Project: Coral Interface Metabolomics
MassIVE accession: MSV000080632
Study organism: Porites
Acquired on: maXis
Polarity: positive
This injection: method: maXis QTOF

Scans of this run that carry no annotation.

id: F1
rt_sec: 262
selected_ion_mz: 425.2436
Mz: [283.1399,341.1824,191.0745,281.1212,203.0758,241.0888,342.1828,162.9746,425.2477,254.9584,207.0237,230.0918,194.1059,91.0408]
I: [100,25,24,19,19,19,18,16,16,14,14,14,13,12]

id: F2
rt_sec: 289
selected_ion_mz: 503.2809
Mz: [503.2832,423.2115,308.7601,487.0297,212.1405,312.1810,315.0677,411.9758,501.3514,231.1211,275.1266,341.2298,130.0392,178.1141]
I: [100,19,16,16,15,14,14,14,14,13,13,13,13,13]

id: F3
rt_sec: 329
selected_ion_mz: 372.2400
Mz: [372.2409,356.2104,357.2109,117.0605,146.0945,284.1381,271.1122,196.9803,197.0835,184.9980,327.1897,356.2663,196.0745,141.0094]
I: [100,26,11,7,6,5,5,5,5,5,5,5,5,4]

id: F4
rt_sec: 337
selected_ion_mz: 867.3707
Mz: [453.1656,454.1707,437.1931,455.1700,390.2961,415.2065,551.0270,274.1288,172.0254,360.1066,405.2099,648.8495,260.8744,335.1085]
I: [100,36,32,22,17,17,16,15,14,14,14,14,13,13]

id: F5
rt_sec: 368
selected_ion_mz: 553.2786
Mz: [553.2818,466.2300,421.2316,494.2705,525.2397,174.0673,277.1777,479.2301,299.1519,479.3084,296.9521,113.8654,453.3108,537.2633]
I: [100,14,12,11,9,7,7,7,7,7,6,6,6,6]

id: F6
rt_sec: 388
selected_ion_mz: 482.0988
Mz: [482.0964,344.9649,346.9615,239.0556,414.0354,334.1053,416.0315,292.0575,267.0526,376.9556,266.0415,332.0918,306.1138,320.1023]
I: [100,71,66,41,39,35,32,28,24,23,23,22,22,21]

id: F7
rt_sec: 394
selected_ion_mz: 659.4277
Mz: [341.2068,343.2213,342.2088,337.1023,325.2112,339.1899]
I: [100,28,19,6,5,2]

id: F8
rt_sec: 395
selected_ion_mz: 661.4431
Mz: [341.2052,343.2201,342.2098,344.2220,325.2097,227.1944,341.2690,337.0995,339.1801,233.1747,217.1117]
I: [100,35,28,11,6,4,3,3,2,2,2]

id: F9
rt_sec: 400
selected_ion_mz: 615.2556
Mz: [337.1005,338.1046,335.1218,527.0337,205.0691,149.0189,145.0918,301.1387,371.1673,113.0819,375.9349,329.1847,378.8892,252.9247]
I: [100,30,22,18,17,17,16,16,16,16,15,15,15,14]

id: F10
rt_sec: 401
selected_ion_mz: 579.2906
Mz: [301.1379,302.1397,311.9915,87.9675,176.0693,293.8230,209.9429,373.2611,116.1232,218.9523,284.2891,435.7017,123.0667,487.3020]
I: [100,33,12,9,8,8,8,8,8,8,8,8,8,8]

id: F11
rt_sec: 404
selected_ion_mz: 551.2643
Mz: [551.2668,521.2498,493.2591,337.1159,522.2566,447.2257,463.2160,225.1520,494.2598,523.2670,451.2479,367.0916,534.2775,216.1257]
I: [100,20,13,12,11,11,11,11,10,10,10,9,9,8]

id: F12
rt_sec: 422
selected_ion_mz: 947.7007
Mz: [485.3441,486.3459,485.3981,155.0066,487.2313,487.3445,301.2155,459.0220,369.1479,390.1740,200.8522,365.0973,367.0045,117.0764]
I: [100,15,12,10,10,10,9,9,9,9,8,8,8,8]

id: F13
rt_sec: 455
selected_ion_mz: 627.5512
Mz: [325.2685,326.2703,369.2874,164.9321,199.0951,359.1635,337.1143,325.3235,581.2740,213.1087,238.1304,306.7654,413.2477,324.8422]
I: [100,35,13,11,9,9,9,9,8,8,8,8,8,7]

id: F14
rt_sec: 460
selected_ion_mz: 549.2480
Mz: [549.2498,521.2552,522.2513,373.2056,493.2548,447.2162,521.5081,235.1154,475.1982,353.0939,433.2019,221.1078,109.0883,82.9341]
I: [100,77,37,35,32,20,15,14,14,13,13,13,13,13]

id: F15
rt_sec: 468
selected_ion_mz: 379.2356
Mz: [232.0711,250.0827,233.0728,206.0895,204.1165,136.1070,177.0633,97.0537,179.1311,220.2750,207.0695,153.0598,320.1408,204.0776]
I: [100,40,26,23,12,11,11,11,11,11,11,10,10,10]

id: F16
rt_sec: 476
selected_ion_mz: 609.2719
Mz: [609.2720,531.2412,591.2649,550.2543,551.2615,559.2325,515.2415,592.2590,516.2356,485.2284,486.2032,503.2355,532.2388,561.2448]
I: [100,69,56,36,36,30,29,25,24,22,22,21,17,17]

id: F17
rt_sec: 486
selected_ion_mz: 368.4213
Mz: [368.4218,280.0879,202.0709,270.0720,78.0155,324.3800,197.0554,200.0892,296.1512,217.0267,324.3223,159.0445,232.0770,189.8064]
I: [100,13,12,10,10,10,9,9,9,8,8,8,7,7]

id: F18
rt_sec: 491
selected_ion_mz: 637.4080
Mz: [637.4067,550.2634,254.8158,181.0821,200.9086,195.8910,128.0700,451.3078,285.1848,119.0747,370.2372,618.4283,374.2758,129.0438]
I: [100,28,13,12,12,12,11,11,11,11,11,10,10,10]

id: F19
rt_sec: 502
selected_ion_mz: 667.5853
Mz: [337.1011,353.2975,354.3041,338.0986,359.2480,82.9268,251.0785,353.3534,207.1066,164.9149,177.8197,326.8229,548.3697,198.9437]
I: [100,98,44,35,24,19,19,18,18,17,17,17,17,16]

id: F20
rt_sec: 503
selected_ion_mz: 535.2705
Mz: [535.2688,533.2534,448.2175,359.2513,507.2934,520.1791,530.7642,434.2401,447.2164,200.1203,364.1614,183.0294,133.0811,340.9521]
I: [100,13,12,11,11,9,9,8,8,8,8,7,7,7]

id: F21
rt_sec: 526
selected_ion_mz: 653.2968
Mz: [566.2867,567.2928,653.2904,565.2774,479.2460,551.2574,621.2700,622.2617,337.1078,593.2793,594.2788,638.2791,549.4224,507.2764]
I: [100,53,51,20,18,17,15,15,13,13,11,11,11,11]

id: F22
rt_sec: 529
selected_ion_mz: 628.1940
Mz: [355.0672,356.0609,359.0249,223.0586,371.1061,299.0595,285.0053,360.0281,224.0630,226.0493,227.0194,301.0619,297.0999,431.0793]
I: [100,40,38,35,34,29,28,25,19,19,17,17,17,17]

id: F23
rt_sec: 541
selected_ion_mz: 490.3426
Mz: [361.1896,362.1941,305.1296,417.2548,418.2554,249.0615,363.1928,306.1301,237.1130,219.1434,207.1180,361.0344,91.0559,475.3445]
I: [100,38,34,33,24,20,13,10,10,9,9,9,8,8]

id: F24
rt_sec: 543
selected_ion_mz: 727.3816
Mz: [337.1022,352.9151,354.9142,338.1042,350.9195,386.6908,249.8690,196.8633,589.2100,165.0087,347.9542,76.9323,193.9006,371.1439]
I: [100,53,34,32,31,22,22,20,17,17,15,15,15,15]

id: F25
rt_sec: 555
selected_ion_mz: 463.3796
Mz: [184.8816,429.2072,242.2793,180.8760,173.1612,345.1529,80.9060,179.1397,204.0568,235.1215,341.3117,148.9290,311.0230,217.1996]
I: [100,83,79,77,76,67,66,66,64,63,63,62,62,61]

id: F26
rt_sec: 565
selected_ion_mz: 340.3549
Mz: [340.3553,88.0620,158.1458,135.0815,296.1487,119.0355,130.1163,224.0945,199.0867,83.0736,221.0901,77.0265,172.0773,209.0681]
I: [100,28,22,16,15,14,14,14,13,12,12,12,11,11]

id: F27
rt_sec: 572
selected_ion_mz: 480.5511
Mz: [480.5464,273.0797,131.0751,274.1780,360.2232,221.0636,420.3541,80.9335,244.8324,139.0287,201.0749,201.0974,441.2880,269.1715]
I: [100,17,17,16,16,16,15,14,14,13,13,13,13,13]

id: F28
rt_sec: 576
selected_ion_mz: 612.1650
Mz: [299.0595,223.0600,355.0674,225.0380,297.0866,286.0030,300.0599,356.0667,301.0577,283.0519,226.0344,224.0611,285.0053,359.0624]
I: [100,56,48,45,30,29,28,24,23,23,22,19,18,17]

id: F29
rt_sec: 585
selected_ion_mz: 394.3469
Mz: [394.3463,134.0863,322.2494,296.1712,168.0307,182.8923,298.3416,154.0157,182.0706,133.0749,323.2250,251.9614,164.9143,213.1030]
I: [100,48,26,14,9,9,9,8,8,8,8,8,8,8]

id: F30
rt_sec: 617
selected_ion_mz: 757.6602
Mz: [546.6198,430.6962,488.6513,372.7381,434.6900,548.6105,374.7345,432.6911,376.7376,550.6144,486.6574,436.6844,428.6995,467.7127]
I: [100,94,93,91,79,57,52,52,51,51,48,46,45,44]
